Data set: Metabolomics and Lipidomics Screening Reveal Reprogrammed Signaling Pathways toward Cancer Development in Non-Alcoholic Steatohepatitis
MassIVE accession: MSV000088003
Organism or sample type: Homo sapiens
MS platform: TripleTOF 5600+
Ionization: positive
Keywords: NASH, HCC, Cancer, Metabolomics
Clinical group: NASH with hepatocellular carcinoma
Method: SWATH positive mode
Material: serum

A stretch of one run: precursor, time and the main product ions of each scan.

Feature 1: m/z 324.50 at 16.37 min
strong (>30%): 129.018 185.081 217.107 319.177
medium (5-30%): 111.006 112.896 143.035 167.035 186.085 259.158 277.897 282.283 293.213 300.299 302.303 310.236 311.226 312.327 313.243 315.182 317.116 318.300

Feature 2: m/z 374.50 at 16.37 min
strong (>30%): 149.022 257.071 357.132 357.278 358.281
medium (5-30%): 129.053 133.095 135.115 151.095 193.103 234.184 267.001 351.196 353.133 353.209 355.074 358.136 359.140 365.163 370.296 371.271 372.306

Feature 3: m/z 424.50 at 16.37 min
strong (>30%): 357.279 408.288 409.159 415.125
medium (5-30%): 112.895 149.022 171.135 195.122 207.029 221.085 273.067 341.020 355.141 358.282 373.156 391.267 404.256 407.258 409.243 415.246 419.227 422.273

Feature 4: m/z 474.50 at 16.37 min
strong (>30%): 184.072
medium (5-30%): 104.105 141.017 185.075 257.227 341.016 429.091 445.116 446.119 465.119 468.299
weak (<5%): 124.998 147.065 177.036 258.227 311.258 431.093 469.309

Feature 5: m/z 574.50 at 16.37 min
strong (>30%): 441.101 559.199 560.204
medium (5-30%): 283.175 337.272 397.116 403.148 521.245 527.182 552.402 555.289 556.279 557.326 558.352 559.470 561.209 561.296 563.340 567.298 570.422 571.311 572.371

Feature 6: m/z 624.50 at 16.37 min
strong (>30%): 355.068 361.272 603.298 610.187 611.185 612.182 616.177 617.360
medium (5-30%): 221.085 281.051 356.073 357.073 527.174 532.285 600.352 604.298 608.370 613.181 615.450 617.174 618.380 621.304

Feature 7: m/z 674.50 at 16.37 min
strong (>30%): 357.129 371.222 429.082 527.182 532.282 653.333 657.322 658.308 659.253 660.256 661.265 661.387 662.399 663.358 664.362 667.277 671.316 674.501
medium (5-30%): 341.010 651.411 661.063 664.190

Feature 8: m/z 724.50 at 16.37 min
strong (>30%): 527.175 701.390 705.422 706.433 707.144 708.429 709.426 710.424 711.404 718.535 721.364
medium (5-30%): 184.073 415.249 532.290 701.252 701.568 702.394 705.356 710.383 712.396 715.359 717.312

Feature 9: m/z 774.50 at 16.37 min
strong (>30%): 459.285 503.114 532.287 606.464 750.451 751.349 751.460 752.501 754.426 755.301 755.393 757.355 757.447 758.225 759.226 759.444 760.225 763.451 764.417 769.446 771.452 772.542

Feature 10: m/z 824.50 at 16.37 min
strong (>30%): 516.309 527.179 532.285 533.281 801.369 801.468 805.476 812.500 812.549 813.472 814.463 816.455 816.570 817.343 817.572 818.559 820.421 820.517
medium (5-30%): 503.308 807.565 811.934 822.533

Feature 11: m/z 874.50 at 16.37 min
strong (>30%): 489.224 516.303 527.185 532.279 543.227 853.404 853.487 854.391 857.339 857.445 857.557 858.353 859.384 859.550 860.605 861.579 866.557 869.345 870.522 872.490
medium (5-30%): 653.463 680.416

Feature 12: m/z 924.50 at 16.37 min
strong (>30%): 520.278 527.179 529.194 532.285 533.278 696.378 770.305 826.258 901.516 902.456 902.656 904.609 906.236 907.445 909.531 910.257 915.568 916.511 918.370 919.354 921.519 922.024
